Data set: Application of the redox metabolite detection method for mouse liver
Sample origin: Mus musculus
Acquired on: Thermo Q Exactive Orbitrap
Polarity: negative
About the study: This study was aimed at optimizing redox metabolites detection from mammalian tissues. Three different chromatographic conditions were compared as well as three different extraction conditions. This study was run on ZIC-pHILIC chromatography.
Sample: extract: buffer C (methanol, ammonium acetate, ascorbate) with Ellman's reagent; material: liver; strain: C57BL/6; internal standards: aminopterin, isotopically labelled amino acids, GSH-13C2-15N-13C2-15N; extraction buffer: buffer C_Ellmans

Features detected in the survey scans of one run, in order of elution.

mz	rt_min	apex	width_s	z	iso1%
426.937	12.47	1.1e5	7	1	17
332.063	12.47	1.0e5	4	1	9
570.999	12.47	8.6e4	4	-	-
260.993	12.47	8.6e4	7	-	-
321.985	12.47	3.8e4	4	-	-
229.987	12.47	3.6e4	5	-	-
503.055	12.47	3.6e4	5	-	-
362.994	12.47	3.4e4	5	-	-
367.052	12.47	2.9e4	8	-	-
253.002	12.47	2.6e4	7	-	-
275.013	12.47	2.4e4	3	-	-
154.947	12.51	1.2e5	22	-	-
96.978	12.54	8.4e4	18	-	-
148.962	12.54	2.9e4	46	-	-
181.992	12.54	2.6e4	24	-	-
180.958	12.58	7.3e4	269	-	-
396.971	12.58	7.3e4	7	-	-
194.940	12.58	3.6e4	110	-	-
183.103	12.58	2.8e4	35	-	-
276.932	12.58	2.5e4	29	-	-
216.015	12.62	5.9e4	26	-	-
198.004	12.62	5.7e4	55	-	-
117.056	12.62	2.7e4	44	-	-
196.936	12.62	2.4e4	24	-	-
125.024	12.65	3.3e4	186	-	-
309.174	12.65	2.5e4	9	-	-
96.985	12.65	2.4e4	37	-	-
364.991	12.67	1.4e5	7	1	13
426.937	12.67	9.8e4	4	1	18
570.998	12.67	5.8e4	4	-	-
295.885	12.67	4.9e4	22	-	-
332.063	12.67	4.6e4	7	-	-
276.987	12.67	3.7e4	4	-	-
350.976	12.67	2.7e4	5	-	-
257.981	12.69	3.3e5	5	1	12
259.984	12.69	1.1e5	5	-	-
260.993	12.69	7.7e4	5	-	-
351.057	12.69	3.5e4	8	-	-
297.883	12.69	3.5e4	33	-	-
456.940	12.69	2.7e4	4	-	-
275.013	12.69	2.6e4	7	-	-
174.017	12.69	2.4e4	35	-	-
312.036	12.71	3.2e4	17	-	-
145.123	12.72	3.4e4	225	-	-
134.973	12.72	3.2e4	66	-	-
153.092	12.72	2.5e4	111	-	-
137.036	12.76	5.3e4	176	-	-
116.983	12.76	3.8e4	22	-	-
111.045	12.76	3.0e4	93	-	-
143.035	12.76	2.8e4	53	-	-
130.087	12.76	2.8e4	22	-	-
238.870	12.78	3.3e4	11	-	-
237.871	12.78	2.4e4	18	-	-
117.019	12.80	1.2e5	31	-	-
240.871	12.80	4.8e4	17	-	-
490.874	12.80	2.9e4	21	-	-
160.062	12.80	2.6e4	50	-	-
147.030	12.83	1.2e5	24	-	-
234.872	12.87	2.8e4	13	-	-
254.015	12.87	2.6e4	18	-	-
105.936	12.91	3.9e4	111	-	-
220.936	12.91	3.4e4	35	-	-
141.056	12.91	2.9e4	68	-	-
321.985	12.91	2.5e4	8	-	-
276.987	12.93	3.4e4	10	-	-
350.976	12.93	3.3e4	10	-	-
257.981	12.94	2.9e5	11	-	-
131.083	12.94	1.7e5	24	-	-
189.004	12.94	9.6e4	15	-	-
259.984	12.94	9.5e4	7	-	-
260.993	12.94	7.8e4	7	-	-
184.968	12.94	5.3e4	130	-	-
138.986	12.94	4.3e4	22	-	-
183.103	12.94	3.1e4	28	-	-
229.987	12.94	3.0e4	21	-	-
195.051	12.94	2.4e4	24	-	-
154.947	12.98	1.4e5	144	-	-
187.966	12.98	2.7e4	20	-	-
168.013	12.98	2.5e4	85	-	-
188.955	12.98	2.4e4	35	-	-
298.914	13.05	3.2e4	18	-	-
221.182	13.09	3.3e4	18	-	-
570.998	13.11	2.8e4	4	-	-
96.977	13.13	7.1e4	9	-	-
256.891	13.13	5.3e4	72	-	-
177.029	13.13	3.4e4	20	-	-
199.098	13.13	2.4e4	70	-	-
259.977	13.15	2.4e4	7	-	-
147.030	13.16	1.2e5	104	-	-
255.901	13.16	2.5e4	5	-	-
288.887	13.18	2.6e4	13	-	-
173.958	13.20	6.7e4	109	-	-
306.898	13.24	2.7e4	33	-	-
117.019	13.31	1.2e5	18	-	-
111.020	13.31	2.8e4	35	-	-
144.976	13.31	2.6e4	42	-	-
117.056	13.31	2.6e4	58	-	-
125.061	13.31	2.4e4	28	-	-
156.943	13.35	2.7e5	189	-	-
244.906	13.35	5.4e4	67	-	-
